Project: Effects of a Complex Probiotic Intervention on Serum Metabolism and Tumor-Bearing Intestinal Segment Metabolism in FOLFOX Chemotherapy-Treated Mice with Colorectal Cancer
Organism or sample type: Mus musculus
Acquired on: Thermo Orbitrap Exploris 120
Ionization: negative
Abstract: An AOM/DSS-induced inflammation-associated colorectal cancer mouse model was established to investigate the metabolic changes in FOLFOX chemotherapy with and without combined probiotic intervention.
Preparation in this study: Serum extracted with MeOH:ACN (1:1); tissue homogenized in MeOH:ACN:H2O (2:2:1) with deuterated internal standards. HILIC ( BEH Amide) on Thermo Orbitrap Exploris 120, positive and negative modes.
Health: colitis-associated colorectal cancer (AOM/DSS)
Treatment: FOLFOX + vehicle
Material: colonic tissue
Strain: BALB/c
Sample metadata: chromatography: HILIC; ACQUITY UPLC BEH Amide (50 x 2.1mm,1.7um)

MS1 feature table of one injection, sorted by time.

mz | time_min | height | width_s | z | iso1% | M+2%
967.548 | 1.79 | 3.5e5 | 4 | - | - | -
927.616 | 1.79 | 3.4e5 | 3 | - | - | -
913.575 | 1.79 | 3.4e5 | 4 | - | - | -
423.154 | 1.79 | 3.3e5 | 5 | - | - | -
714.352 | 1.79 | 3.3e5 | 3 | - | - | -
630.385 | 1.79 | 3.2e5 | 3 | - | - | -
98.171 | 1.79 | 3.2e5 | 3 | - | - | -
653.340 | 1.79 | 2.7e5 | 4 | - | - | -
515.307 | 1.79 | 2.4e5 | 6 | - | - | -
636.423 | 1.79 | 1.9e5 | 3 | - | - | -
294.178 | 1.79 | 1.8e5 | 24 | - | - | -
289.078 | 1.79 | 1.6e5 | 3 | - | - | -
655.356 | 1.79 | 1.6e5 | 3 | - | - | -
562.222 | 1.79 | 1.4e5 | 3 | - | - | -
450.297 | 1.80 | 1.2e6 | 5 | 1 | 25 | -
247.111 | 1.80 | 1.1e6 | 4 | - | - | -
286.103 | 1.80 | 1.0e6 | 5 | - | - | -
596.285 | 1.80 | 7.5e5 | 3 | - | - | -
977.586 | 1.80 | 6.2e5 | 3 | - | - | -
111.947 | 1.80 | 4.8e5 | 34 | - | - | -
599.259 | 1.80 | 4.2e5 | 5 | - | - | -
871.528 | 1.80 | 4.1e5 | 3 | 1 | 46 | -
201.112 | 1.80 | 3.6e5 | 5 | - | - | -
612.259 | 1.80 | 3.4e5 | 4 | - | - | -
615.233 | 1.80 | 3.3e5 | 3 | - | - | -
588.214 | 1.80 | 2.7e5 | 3 | - | - | -
183.027 | 1.80 | 2.7e5 | 12 | - | - | -
243.134 | 1.80 | 2.7e5 | 3 | - | - | -
532.297 | 1.80 | 2.3e5 | 3 | - | - | -
957.629 | 1.80 | 2.0e5 | 5 | - | - | -
98.030 | 1.80 | 1.9e5 | 9 | - | - | -
854.495 | 1.80 | 1.8e5 | 4 | - | - | -
161.035 | 1.80 | 1.5e5 | 20 | - | - | -
180.999 | 1.81 | 1.4e6 | 5 | - | - | -
233.029 | 1.81 | 1.1e6 | 30 | - | - | -
517.281 | 1.81 | 8.6e5 | 4 | - | - | -
144.030 | 1.81 | 7.0e5 | 35 | - | - | -
518.284 | 1.81 | 7.0e5 | 4 | - | - | -
899.587 | 1.81 | 6.9e5 | 3 | 1 | 43 | -
951.571 | 1.81 | 6.9e5 | 3 | - | - | -
190.017 | 1.81 | 6.7e5 | 4 | - | - | -
499.277 | 1.81 | 5.3e5 | 4 | - | - | -
777.381 | 1.81 | 4.6e5 | 3 | - | - | -
95.025 | 1.81 | 4.0e5 | 25 | - | - | -
572.240 | 1.81 | 3.6e5 | 3 | - | - | -
856.506 | 1.81 | 3.4e5 | 3 | - | - | -
855.498 | 1.81 | 3.3e5 | 4 | - | - | -
104.034 | 1.81 | 3.1e5 | 12 | - | - | -
534.257 | 1.81 | 3.1e5 | 3 | - | - | -
86.024 | 1.81 | 2.9e5 | 23 | - | - | -
112.040 | 1.81 | 2.5e5 | 23 | - | - | -
627.323 | 1.81 | 2.1e5 | 3 | - | - | -
148.040 | 1.81 | 2.0e5 | 25 | - | - | -
87.020 | 1.81 | 1.9e5 | 3 | - | - | -
488.090 | 1.81 | 1.8e5 | 17 | - | - | -
119.016 | 1.81 | 1.6e5 | 24 | - | - | -
166.062 | 1.81 | 1.4e5 | 34 | - | - | -
628.307 | 1.82 | 1.1e6 | 5 | 1 | 34 | -
478.292 | 1.82 | 1.0e6 | 5 | - | - | -
106.041 | 1.82 | 9.8e5 | 20 | - | - | -
832.509 | 1.82 | 9.5e5 | 3 | - | - | -
109.040 | 1.82 | 8.4e5 | 17 | - | - | -
873.572 | 1.82 | 7.4e5 | 3 | - | - | -
616.345 | 1.82 | 7.1e5 | 3 | 1 | 35 | -
652.310 | 1.82 | 6.5e5 | 5 | - | - | -
210.016 | 1.82 | 5.8e5 | 10 | - | - | -
670.357 | 1.82 | 5.0e5 | 5 | - | - | -
985.658 | 1.82 | 4.3e5 | 4 | - | - | -
537.232 | 1.82 | 4.0e5 | 5 | - | - | -
494.240 | 1.82 | 3.4e5 | 3 | - | - | -
92.726 | 1.82 | 3.0e5 | 3 | - | - | -
169.061 | 1.82 | 2.4e5 | 13 | - | - | -
448.281 | 1.82 | 2.2e5 | 3 | - | - | -
308.000 | 1.82 | 2.2e5 | 34 | - | - | -
610.404 | 1.82 | 2.1e5 | 3 | - | - | -
830.493 | 1.82 | 2.1e5 | 4 | - | - | -
209.045 | 1.82 | 1.4e5 | 14 | - | - | -
838.557 | 1.83 | 1.5e6 | 4 | 1 | 46 | 17
808.509 | 1.83 | 1.1e6 | 4 | 1 | 42 | -
610.296 | 1.83 | 1.1e6 | 3 | - | - | -
231.991 | 1.83 | 8.8e5 | 4 | - | - | -
1037.645 | 1.83 | 8.1e5 | 4 | 1 | 66 | -
962.559 | 1.83 | 7.5e5 | 3 | - | - | -
626.268 | 1.83 | 6.2e5 | 3 | - | - | -
429.097 | 1.83 | 6.0e5 | 4 | - | - | -
608.391 | 1.83 | 5.1e5 | 5 | 1 | 33 | -
986.559 | 1.83 | 5.0e5 | 3 | 1 | 66 | -
205.028 | 1.83 | 4.7e5 | 13 | - | - | -
699.383 | 1.83 | 4.1e5 | 4 | - | - | -
688.297 | 1.83 | 3.8e5 | 3 | - | - | -
90.059 | 1.83 | 3.7e5 | 3 | - | - | -
1009.548 | 1.83 | 3.2e5 | 3 | - | - | -
277.050 | 1.83 | 2.7e5 | 5 | - | - | -
365.013 | 1.83 | 2.4e5 | 13 | - | - | -
777.574 | 1.83 | 2.3e5 | 4 | - | - | -
250.038 | 1.83 | 2.2e5 | 5 | - | - | -
191.013 | 1.83 | 2.1e5 | 9 | - | - | -
983.643 | 1.83 | 2.0e5 | 5 | - | - | -
227.066 | 1.83 | 1.8e5 | 16 | - | - | -
160.040 | 1.83 | 1.5e5 | 7 | - | - | -
959.643 | 1.84 | 1.3e6 | 3 | 1 | 56 | -
119.034 | 1.84 | 9.6e5 | 5 | - | - | -
321.050 | 1.84 | 8.5e5 | 5 | - | - | -
224.067 | 1.84 | 8.3e5 | 7 | - | - | -
782.494 | 1.84 | 8.3e5 | 3 | 1 | 57 | -
272.040 | 1.84 | 8.3e5 | 7 | - | - | -
414.125 | 1.84 | 7.8e5 | 5 | - | - | -
275.008 | 1.84 | 7.7e5 | 5 | - | - | -
251.977 | 1.84 | 5.8e5 | 4 | - | - | -
700.403 | 1.84 | 5.3e5 | 3 | - | - | -
309.014 | 1.84 | 3.9e5 | 4 | - | - | -
698.387 | 1.84 | 3.9e5 | 3 | - | - | -
853.591 | 1.84 | 3.6e5 | 4 | 1 | 56 | -
293.036 | 1.84 | 3.3e5 | 3 | - | - | -
255.046 | 1.84 | 3.2e5 | 11 | - | - | -
179.032 | 1.84 | 3.2e5 | 9 | - | - | -
732.346 | 1.84 | 3.2e5 | 3 | - | - | -
696.370 | 1.84 | 2.7e5 | 7 | - | - | -
1011.562 | 1.84 | 2.6e5 | 3 | - | - | -
343.052 | 1.84 | 2.3e5 | 3 | - | - | -
276.035 | 1.84 | 2.3e5 | 4 | - | - | -
180.077 | 1.84 | 2.3e5 | 4 | - | - | -
82.954 | 1.84 | 2.2e5 | 33 | - | - | -
367.097 | 1.84 | 2.0e5 | 3 | - | - | -
118.014 | 1.84 | 2.0e5 | 39 | - | - | -
796.510 | 1.84 | 1.9e5 | 3 | - | - | -
213.087 | 1.84 | 1.8e5 | 21 | - | - | -
641.088 | 1.84 | 1.7e5 | 14 | - | - | -
294.031 | 1.84 | 1.6e5 | 4 | - | - | -
194.056 | 1.84 | 1.6e5 | 33 | - | - | -
241.045 | 1.84 | 1.5e5 | 5 | - | - | -
583.336 | 1.86 | 1.5e6 | 3 | - | - | -
130.014 | 1.86 | 1.0e6 | 20 | - | - | -
476.276 | 1.86 | 9.4e5 | 5 | - | - | -
74.932 | 1.86 | 9.1e5 | 3 | - | - | -
848.401 | 1.86 | 8.3e5 | 3 | 1 | 46 | -
556.316 | 1.86 | 6.8e5 | 4 | - | - | -
784.509 | 1.86 | 5.6e5 | 3 | - | - | -
864.375 | 1.86 | 5.5e5 | 3 | - | - | -
710.364 | 1.86 | 4.9e5 | 3 | - | - | -
250.057 | 1.86 | 4.7e5 | 5 | - | - | -
737.382 | 1.86 | 4.6e5 | 3 | - | - | -
621.386 | 1.86 | 4.6e5 | 5 | - | - | -
261.090 | 1.86 | 4.0e5 | 3 | - | - | -
236.041 | 1.86 | 3.7e5 | 4 | - | - | -
434.266 | 1.86 | 3.6e5 | 4 | - | - | -
756.390 | 1.86 | 3.4e5 | 3 | - | - | -
422.266 | 1.86 | 3.2e5 | 3 | - | - | -
534.354 | 1.86 | 3.1e5 | 3 | - | - | -
158.082 | 1.86 | 3.0e5 | 3 | - | - | -
607.373 | 1.86 | 2.7e5 | 3 | - | - | -
680.351 | 1.86 | 2.6e5 | 3 | - | - | -
126.030 | 1.86 | 2.5e5 | 4 | - | - | -
831.498 | 1.86 | 2.3e5 | 4 | - | - | -
268.030 | 1.86 | 2.1e5 | 13 | - | - | -
215.018 | 1.86 | 2.0e5 | 4 | - | - | -
219.175 | 1.86 | 1.9e5 | 42 | - | - | -
521.259 | 1.87 | 9.3e5 | 7 | 1 | 26 | -
508.339 | 1.87 | 4.8e5 | 5 | - | - | -
704.361 | 1.87 | 4.6e5 | 5 | - | - | -
624.385 | 1.87 | 4.6e5 | 5 | 1 | 37 | -
606.375 | 1.87 | 3.8e5 | 4 | - | - | -
664.378 | 1.87 | 3.6e5 | 4 | - | - | -
405.203 | 1.87 | 2.8e5 | 4 | - | - | -
452.276 | 1.87 | 2.6e5 | 3 | - | - | -
626.395 | 1.87 | 2.3e5 | 3 | - | - | -
114.936 | 1.87 | 2.0e5 | 14 | - | - | -
177.990 | 1.87 | 2.0e5 | 7 | - | - | -
942.467 | 1.88 | 1.4e6 | 3 | - | - | -
853.432 | 1.88 | 1.3e6 | 4 | 1 | 40 | -
457.061 | 1.88 | 1.2e6 | 3 | - | - | -
826.407 | 1.88 | 9.8e5 | 6 | 1 | 43 | -
349.075 | 1.88 | 7.8e5 | 3 | - | - | -
568.359 | 1.88 | 6.5e5 | 4 | - | - | -
365.049 | 1.88 | 4.5e5 | 3 | - | - | -
477.139 | 1.88 | 4.1e5 | 3 | - | - | -
851.415 | 1.88 | 3.3e5 | 3 | - | - | -
171.040 | 1.88 | 3.2e5 | 7 | - | - | -
758.495 | 1.88 | 2.9e5 | 3 | - | - | -
251.950 | 1.88 | 2.5e5 | 5 | - | - | -
658.356 | 1.88 | 2.1e5 | 3 | - | - | -
297.242 | 1.88 | 1.6e5 | 84 | - | - | -
115.998 | 1.88 | 1.5e5 | 5 | - | - | -
1058.513 | 1.89 | 1.4e6 | 3 | 1 | 65 | -
788.419 | 1.89 | 1.4e6 | 3 | 1 | 40 | -
263.039 | 1.89 | 1.1e6 | 7 | - | - | -
506.323 | 1.89 | 6.9e5 | 4 | 1 | 27 | -
241.057 | 1.89 | 6.2e5 | 3 | - | - | -
914.436 | 1.89 | 6.1e5 | 3 | 1 | 57 | -
637.306 | 1.89 | 5.2e5 | 3 | 1 | 36 | -
709.167 | 1.89 | 2.9e5 | 3 | - | - | -
352.088 | 1.89 | 2.7e5 | 6 | - | - | -
188.056 | 1.89 | 2.2e5 | 9 | - | - | -
1071.312 | 1.90 | 1.6e6 | 4 | 1 | 53 | -
135.032 | 1.90 | 8.1e5 | 4 | - | - | -
504.307 | 1.90 | 4.8e5 | 5 | - | - | -
786.402 | 1.90 | 4.7e5 | 3 | - | - | -
235.108 | 1.90 | 4.4e5 | 4 | - | - | -
839.208 | 1.90 | 4.3e5 | 4 | - | - | -
598.369 | 1.90 | 3.9e5 | 3 | - | - | -
89.249 | 1.90 | 3.4e5 | 3 | - | - | -
223.038 | 1.90 | 3.2e5 | 3 | - | - | -
72.993 | 1.90 | 3.0e5 | 43 | - | - | -
494.323 | 1.90 | 2.4e5 | 3 | - | - | -
459.098 | 1.90 | 1.6e5 | 7 | - | - | -
852.434 | 1.91 | 1.5e6 | 3 | - | - | -
280.066 | 1.91 | 1.1e6 | 7 | - | - | -
825.214 | 1.91 | 1.0e6 | 5 | 1 | 51 | -
530.299 | 1.91 | 8.8e5 | 5 | - | - | -
798.379 | 1.91 | 7.8e5 | 4 | 1 | 35 | 38
841.186 | 1.91 | 7.6e5 | 5 | 1 | 29 | -
352.123 | 1.91 | 7.6e5 | 6 | - | - | -
608.354 | 1.91 | 6.7e5 | 3 | 1 | 47 | -
1093.478 | 1.91 | 4.7e5 | 4 | 1 | 60 | -
593.354 | 1.91 | 2.5e5 | 3 | - | - | -
84.712 | 1.91 | 2.5e5 | 3 | - | - | -
279.012 | 1.91 | 2.1e5 | 5 | - | - | -
530.172 | 1.91 | 2.0e5 | 3 | - | - | -
360.113 | 1.91 | 1.9e5 | 5 | - | - | -
227.201 | 1.91 | 1.3e5 | 5 | - | - | -
573.104 | 1.92 | 1.6e6 | 6 | 1 | 22 | -
630.325 | 1.92 | 8.9e5 | 4 | 1 | 34 | -
221.011 | 1.92 | 8.7e5 | 5 | - | - | -
212.082 | 1.92 | 7.0e5 | 9 | - | - | -
291.056 | 1.92 | 6.7e5 | 5 | 1 | 34 | -
672.333 | 1.92 | 6.5e5 | 3 | - | - | -
975.637 | 1.92 | 5.8e5 | 3 | - | - | -
587.364 | 1.92 | 4.9e5 | 3 | - | - | -
277.023 | 1.92 | 4.0e5 | 7 | - | - | -
282.082 | 1.92 | 3.9e5 | 7 | - | - | -
670.318 | 1.92 | 3.1e5 | 3 | - | - | -
339.073 | 1.92 | 3.0e5 | 4 | - | - | -
532.297 | 1.92 | 2.8e5 | 5 | - | - | -
83.155 | 1.92 | 2.7e5 | 3 | - | - | -
770.369 | 1.92 | 2.6e5 | 4 | - | - | -
1066.460 | 1.92 | 2.4e5 | 3 | - | - | -
663.131 | 1.92 | 2.2e5 | 5 | - | - | -
866.228 | 1.92 | 2.1e5 | 4 | - | - | -
498.350 | 1.92 | 2.0e5 | 3 | - | - | -
252.071 | 1.92 | 1.9e5 | 11 | - | - | -
293.149 | 1.92 | 1.7e5 | 4 | - | - | -
185.012 | 1.92 | 1.7e5 | 5 | - | - | -
1014.451 | 1.93 | 1.3e6 | 4 | 1 | 54 | -
566.380 | 1.93 | 1.3e6 | 4 | 1 | 36 | 14
596.391 | 1.93 | 1.3e6 | 3 | 1 | 39 | -
265.118 | 1.93 | 8.3e5 | 4 | - | - | -
390.169 | 1.93 | 8.0e5 | 3 | - | - | -
453.164 | 1.93 | 6.3e5 | 3 | - | - | -
189.055 | 1.93 | 6.2e5 | 7 | - | - | -
469.104 | 1.93 | 3.9e5 | 5 | - | - | -
774.439 | 1.93 | 3.6e5 | 3 | - | - | -
582.340 | 1.93 | 3.6e5 | 3 | - | - | -
647.160 | 1.93 | 3.2e5 | 5 | - | - | -
592.320 | 1.93 | 3.1e5 | 3 | - | - | -
543.302 | 1.93 | 3.0e5 | 4 | - | - | -
552.328 | 1.93 | 2.8e5 | 5 | - | - | -
551.147 | 1.93 | 2.6e5 | 3 | - | - | -
494.360 | 1.93 | 2.2e5 | 4 | - | - | -
768.354 | 1.93 | 2.1e5 | 3 | - | - | -
217.011 | 1.94 | 1.6e6 | 6 | - | - | -
215.139 | 1.94 | 1.2e6 | 3 | - | - | -
466.292 | 1.94 | 7.5e5 | 4 | - | - | -
307.033 | 1.94 | 6.1e5 | 5 | - | - | -
230.996 | 1.94 | 4.9e5 | 3 | - | - | -
565.285 | 1.94 | 3.3e5 | 4 | - | - | -
336.122 | 1.94 | 2.8e5 | 3 | - | - | -
888.209 | 1.94 | 2.2e5 | 5 | - | - | -
563.269 | 1.94 | 2.2e5 | 3 | - | - | -
609.084 | 1.94 | 2.0e5 | 7 | - | - | -
608.294 | 1.94 | 1.9e5 | 3 | - | - | -
204.047 | 1.94 | 1.8e5 | 5 | - | - | -
265.055 | 1.94 | 1.3e5 | 6 | - | - | -
988.436 | 1.95 | 8.7e5 | 3 | 1 | 34 | -
353.054 | 1.95 | 7.9e5 | 9 | 1 | 15 | -
636.103 | 1.95 | 7.6e5 | 7 | 1 | 18 | -
620.130 | 1.95 | 6.7e5 | 7 | 1 | 22 | -
145.050 | 1.95 | 6.0e5 | 5 | - | - | -
744.356 | 1.95 | 5.7e5 | 3 | 1 | 37 | -
144.066 | 1.95 | 5.2e5 | 3 | - | - | -
290.059 | 1.95 | 4.9e5 | 11 | - | - | -
241.092 | 1.95 | 4.8e5 | 4 | - | - | -
346.062 | 1.95 | 4.1e5 | 3 | - | - | -
261.054 | 1.95 | 3.5e5 | 14 | - | - | -
593.110 | 1.95 | 3.2e5 | 7 | - | - | -
438.124 | 1.95 | 2.4e5 | 3 | - | - | -
742.339 | 1.95 | 2.3e5 | 3 | - | - | -
485.082 | 1.95 | 2.2e5 | 5 | - | - | -
289.036 | 1.95 | 2.1e5 | 9 | - | - | -
904.183 | 1.95 | 1.8e5 | 5 | - | - | -
734.372 | 1.95 | 1.8e5 | 3 | - | - | -
570.375 | 1.97 | 1.5e6 | 3 | 1 | 38 | -
466.329 | 1.97 | 1.4e6 | 4 | 1 | 27 | -
537.253 | 1.97 | 6.8e5 | 3 | - | - | -
732.393 | 1.97 | 6.2e5 | 4 | 1 | 30 | -
604.309 | 1.97 | 5.4e5 | 3 | - | - | -
543.339 | 1.97 | 5.3e5 | 3 | - | - | -
261.045 | 1.97 | 4.1e5 | 8 | - | - | -
553.227 | 1.97 | 3.9e5 | 3 | - | - | -
564.290 | 1.97 | 3.2e5 | 3 | - | - | -
644.302 | 1.97 | 3.2e5 | 3 | - | - | -
515.271 | 1.97 | 2.9e5 | 3 | - | - | -
734.407 | 1.97 | 2.2e5 | 3 | - | - | -
811.420 | 1.97 | 1.9e5 | 3 | - | - | -
491.099 | 1.97 | 1.5e5 | 3 | - | - | -
213.086 | 1.97 | 1.4e5 | 5 | - | - | -
392.032 | 1.98 | 6.0e5 | 17 | - | - | -
450.261 | 1.98 | 6.0e5 | 3 | - | - | -
247.013 | 1.98 | 5.0e5 | 11 | - | - | -
377.195 | 1.98 | 3.5e5 | 3 | - | - | -
122.024 | 1.98 | 2.9e5 | 4 | - | - | -
389.289 | 1.98 | 2.0e5 | 40 | - | - | -
368.045 | 1.98 | 1.6e5 | 4 | - | - | -
146.982 | 1.98 | 1.6e5 | 6 | - | - | -
343.002 | 1.98 | 1.4e5 | 7 | - | - | -
171.027 | 1.99 | 1.3e6 | 10 | 1 | 9 | -
368.023 | 1.99 | 1.2e6 | 9 | - | - | -
187.001 | 1.99 | 5.6e5 | 14 | - | - | -
365.049 | 1.99 | 5.5e5 | 8 | - | - | -
325.031 | 1.99 | 5.4e5 | 9 | - | - | -
174.001 | 1.99 | 5.0e5 | 6 | - | - | -
294.112 | 1.99 | 4.2e5 | 2 | - | - | -
210.037 | 1.99 | 3.7e5 | 7 | - | - | -
341.004 | 1.99 | 3.0e5 | 8 | - | - | -
275.057 | 1.99 | 2.9e5 | 10 | - | - | -
658.085 | 1.99 | 2.4e5 | 7 | - | - | -
231.035 | 1.99 | 2.2e5 | 11 | - | - | -
642.113 | 1.99 | 2.1e5 | 5 | - | - | -
327.028 | 1.99 | 1.8e5 | 11 | - | - | -
721.081 | 1.99 | 1.7e5 | 5 | - | - | -
289.054 | 1.99 | 1.6e5 | 7 | - | - | -
251.977 | 1.99 | 1.6e5 | 5 | - | - | -
249.987 | 1.99 | 1.5e5 | 7 | - | - | -
330.202 | 1.99 | 1.4e5 | 6 | - | - | -
439.094 | 1.99 | 1.3e5 | 6 | - | - | -
283.081 | 2.00 | 4.5e5 | 3 | - | - | -
706.377 | 2.00 | 3.2e5 | 3 | - | - | -
189.975 | 2.00 | 2.3e5 | 9 | - | - | -
523.275 | 2.00 | 2.1e5 | 3 | - | - | -
158.061 | 2.00 | 2.1e5 | 7 | - | - | -
235.973 | 2.00 | 1.8e5 | 9 | - | - | -
437.027 | 2.00 | 1.6e5 | 10 | - | - | -
463.301 | 2.00 | 1.6e5 | 3 | - | - | -
280.096 | 2.01 | 4.1e5 | 3 | - | - | -
142.050 | 2.01 | 2.3e5 | 3 | - | - | -
447.052 | 2.01 | 1.3e5 | 6 | - | - | -
111.020 | 2.02 | 1.1e6 | 5 | - | - | -
349.075 | 2.02 | 6.5e5 | 9 | 1 | 14 | -
239.987 | 2.02 | 3.4e5 | 3 | - | - | -
171.014 | 2.02 | 2.5e5 | 11 | - | - | -
347.036 | 2.02 | 2.4e5 | 3 | - | - | -
453.001 | 2.02 | 2.4e5 | 10 | - | - | -
196.047 | 2.02 | 2.3e5 | 4 | - | - | -
237.007 | 2.02 | 1.9e5 | 34 | - | - | -
425.982 | 2.02 | 1.6e5 | 7 | - | - | -
156.990 | 2.03 | 1.3e6 | 7 | - | - | -
217.002 | 2.03 | 1.1e6 | 6 | 1 | 8 | -
201.025 | 2.03 | 9.6e5 | 7 | 1 | 11 | -
99.008 | 2.03 | 6.8e5 | 25 | - | - | -
148.040 | 2.03 | 1.7e5 | 7 | - | - | -
99.021 | 2.03 | 1.5e5 | 13 | - | - | -
234.975 | 2.03 | 1.4e5 | 7 | - | - | -
180.027 | 2.03 | 1.3e5 | 5 | - | - | -
100.029 | 2.03 | 1.3e5 | 21 | - | - | -
213.016 | 2.03 | 1.3e5 | 13 | - | - | -
129.019 | 2.04 | 7.6e5 | 46 | - | - | -
95.025 | 2.04 | 2.5e5 | 32 | - | - | -
131.071 | 2.04 | 1.8e5 | 4 | - | - | -
450.027 | 2.04 | 1.6e5 | 9 | - | - | -
135.920 | 2.04 | 1.4e5 | 20 | - | - | -
256.093 | 2.04 | 1.4e5 | 3 | - | - | -
200.060 | 2.05 | 9.2e5 | 7 | - | - | -
215.072 | 2.05 | 2.6e5 | 3 | - | - | -
174.016 | 2.05 | 2.6e5 | 3 | - | - | -
215.053 | 2.05 | 2.3e5 | 3 | - | - | -
274.017 | 2.05 | 1.9e5 | 3 | - | - | -
288.964 | 2.05 | 1.8e5 | 3 | - | - | -
211.082 | 2.05 | 1.8e5 | 9 | - | - | -
257.042 | 2.05 | 1.6e5 | 7 | - | - | -
209.948 | 2.06 | 1.5e6 | 19 | 1 | 12 | 14
286.060 | 2.06 | 3.5e5 | 3 | - | - | -
225.926 | 2.06 | 2.8e5 | 25 | - | - | -
607.347 | 2.06 | 2.2e5 | 3 | - | - | -
387.031 | 2.06 | 2.2e5 | 3 | - | - | -
249.078 | 2.08 | 8.6e5 | 5 | 1 | 8 | -
269.053 | 2.08 | 5.0e5 | 3 | - | - | -
233.077 | 2.08 | 3.5e5 | 5 | - | - | -
248.082 | 2.08 | 2.2e5 | 5 | - | - | -
286.176 | 2.08 | 1.6e5 | 3 | - | - | -
241.118 | 2.08 | 1.6e5 | 4 | - | - | -
271.051 | 2.08 | 1.5e5 | 4 | - | - | -
407.279 | 2.09 | 6.0e5 | 5 | 1 | 24 | -
284.061 | 2.09 | 5.0e5 | 13 | - | - | -
197.066 | 2.09 | 2.3e5 | 4 | - | - | -
279.134 | 2.09 | 2.3e5 | 3 | - | - | -
369.227 | 2.10 | 1.3e6 | 8 | 1 | 20 | -
291.044 | 2.10 | 7.3e5 | 4 | 1 | 15 | -
235.039 | 2.10 | 4.1e5 | 3 | 1 | 14 | -
354.039 | 2.10 | 3.0e5 | 5 | - | - | -
213.066 | 2.10 | 2.7e5 | 4 | - | - | -
184.047 | 2.10 | 1.4e5 | 4 | - | - | -
